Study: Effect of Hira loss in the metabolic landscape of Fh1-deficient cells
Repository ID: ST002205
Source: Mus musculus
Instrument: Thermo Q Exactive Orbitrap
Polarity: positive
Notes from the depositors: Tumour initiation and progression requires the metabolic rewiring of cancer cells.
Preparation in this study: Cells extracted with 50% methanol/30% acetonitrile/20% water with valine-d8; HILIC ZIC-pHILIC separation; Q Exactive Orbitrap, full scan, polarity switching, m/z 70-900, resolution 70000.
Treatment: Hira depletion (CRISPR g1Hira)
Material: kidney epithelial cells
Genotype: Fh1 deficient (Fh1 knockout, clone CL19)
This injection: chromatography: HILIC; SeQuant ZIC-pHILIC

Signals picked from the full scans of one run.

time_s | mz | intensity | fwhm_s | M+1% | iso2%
712 | 76.076 | 2.4e5 | 10 | - | -
712 | 348.028 | 2.1e5 | 9 | - | -
713 | 250.988 | 2.7e5 | 13 | - | -
713 | 248.087 | 2.4e5 | 9 | - | -
714 | 190.957 | 4.8e5 | 30 | - | -
715 | 146.980 | 2.2e6 | 157 | - | -
715 | 98.984 | 6.7e5 | 10 | - | -
715 | 188.958 | 5.0e5 | 31 | - | -
715 | 179.048 | 3.3e5 | 17 | - | -
715 | 229.118 | 2.4e5 | 22 | - | -
716 | 136.062 | 5.0e5 | 42 | - | -
716 | 353.920 | 3.3e5 | 27 | - | -
717 | 416.860 | 1.3e6 | 24 | - | -
717 | 336.893 | 8.2e5 | 24 | - | -
719 | 433.886 | 6.6e5 | 23 | - | -
719 | 324.059 | 2.7e5 | 13 | - | -
720 | 531.864 | 2.1e5 | 12 | - | -
721 | 79.021 | 2.0e6 | 10 | - | -
721 | 332.185 | 3.2e5 | 70 | - | -
721 | 135.101 | 3.0e5 | 36 | - | -
721 | 276.155 | 3.0e5 | 9 | - | -
721 | 84.044 | 2.8e5 | 8 | - | -
723 | 149.023 | 6.9e5 | 66 | - | -
723 | 205.082 | 4.8e5 | 12 | - | -
724 | 231.124 | 3.1e5 | 121 | - | -
724 | 172.133 | 2.2e5 | 6 | - | -
725 | 98.983 | 6.4e5 | 25 | - | -
729 | 438.842 | 7.8e5 | 28 | - | -
729 | 460.823 | 2.3e5 | 8 | - | -
729 | 258.153 | 2.2e5 | 6 | - | -
729 | 212.064 | 2.1e5 | 7 | - | -
730 | 74.097 | 1.3e6 | 17 | - | -
730 | 141.066 | 4.7e5 | 290 | - | -
730 | 185.092 | 4.1e5 | 185 | - | -
730 | 166.086 | 3.5e5 | 84 | - | -
730 | 138.066 | 3.0e5 | 30 | - | -
730 | 358.876 | 2.7e5 | 31 | - | -
730 | 145.985 | 2.3e5 | 34 | - | -
730 | 291.640 | 2.3e5 | 6 | - | -
731 | 212.059 | 2.9e5 | 20 | - | -
732 | 88.076 | 2.1e6 | 8 | - | -
732 | 90.091 | 1.8e6 | 8 | - | -
732 | 243.026 | 4.4e5 | 17 | - | -
732 | 261.037 | 2.9e5 | 8 | - | -
734 | 191.066 | 9.4e5 | 9 | - | -
735 | 74.097 | 1.4e6 | 14 | - | -
736 | 90.091 | 1.7e6 | 13 | - | -
736 | 299.171 | 5.8e5 | 21 | - | -
736 | 98.984 | 4.5e5 | 12 | - | -
737 | 206.152 | 1.3e6 | 12 | 18 | -
737 | 205.154 | 9.6e5 | 13 | - | -
737 | 139.050 | 4.6e5 | 186 | - | -
737 | 212.072 | 2.5e5 | 9 | - | -
739 | 484.276 | 6.1e5 | 10 | - | -
739 | 82.053 | 4.0e5 | 64 | - | -
739 | 179.048 | 2.6e5 | 5 | - | -
740 | 395.160 | 1.3e6 | 13 | 21 | -
740 | 190.107 | 8.9e5 | 295 | - | -
740 | 313.111 | 4.1e5 | 10 | - | -
740 | 380.173 | 3.3e5 | 19 | - | -
740 | 273.037 | 2.7e5 | 10 | - | -
740 | 280.121 | 2.5e5 | 10 | - | -
742 | 502.217 | 6.2e5 | 8 | - | -
742 | 184.081 | 6.0e5 | 14 | - | -
742 | 184.066 | 5.2e5 | 8 | - | -
742 | 300.645 | 3.0e5 | 36 | - | -
742 | 72.781 | 2.6e5 | 8 | - | -
742 | 505.221 | 2.6e5 | 9 | - | -
742 | 198.185 | 2.2e5 | 8 | - | -
743 | 422.035 | 2.2e6 | 9 | 13 | -
743 | 213.094 | 1.8e6 | 21 | - | -
743 | 186.221 | 2.8e5 | 33 | - | -
743 | 184.085 | 2.5e5 | 9 | - | -
744 | 519.178 | 6.9e5 | 16 | 14 | -
744 | 212.078 | 5.9e5 | 54 | - | -
744 | 160.076 | 3.9e5 | 20 | - | -
744 | 589.043 | 3.9e5 | 9 | - | -
744 | 567.061 | 3.6e5 | 6 | - | -
744 | 259.113 | 2.2e5 | 14 | - | -
745 | 262.143 | 2.9e5 | 31 | - | -
746 | 79.021 | 2.2e6 | 10 | - | -
747 | 186.016 | 5.3e5 | 10 | - | -
747 | 286.201 | 3.4e5 | 59 | - | -
747 | 159.040 | 2.8e5 | 8 | - | -
747 | 223.096 | 2.8e5 | 9 | - | -
747 | 102.055 | 2.3e5 | 10 | - | -
749 | 177.051 | 2.0e6 | 8 | 7 | -
749 | 134.045 | 1.2e6 | 8 | - | -
749 | 252.997 | 9.5e5 | 321 | - | -
749 | 175.144 | 8.5e5 | 14 | - | -
749 | 228.123 | 5.1e5 | 178 | - | -
750 | 438.842 | 4.1e5 | 16 | - | -
750 | 164.128 | 2.5e5 | 13 | - | -
750 | 132.065 | 2.3e5 | 6 | - | -
751 | 180.086 | 2.4e5 | 20 | - | -
752 | 90.091 | 2.4e6 | 27 | - | -
752 | 125.071 | 2.1e6 | 51 | - | -
752 | 130.050 | 2.1e6 | 50 | - | -
752 | 74.097 | 2.0e6 | 249 | - | -
752 | 102.128 | 1.3e6 | 214 | - | -
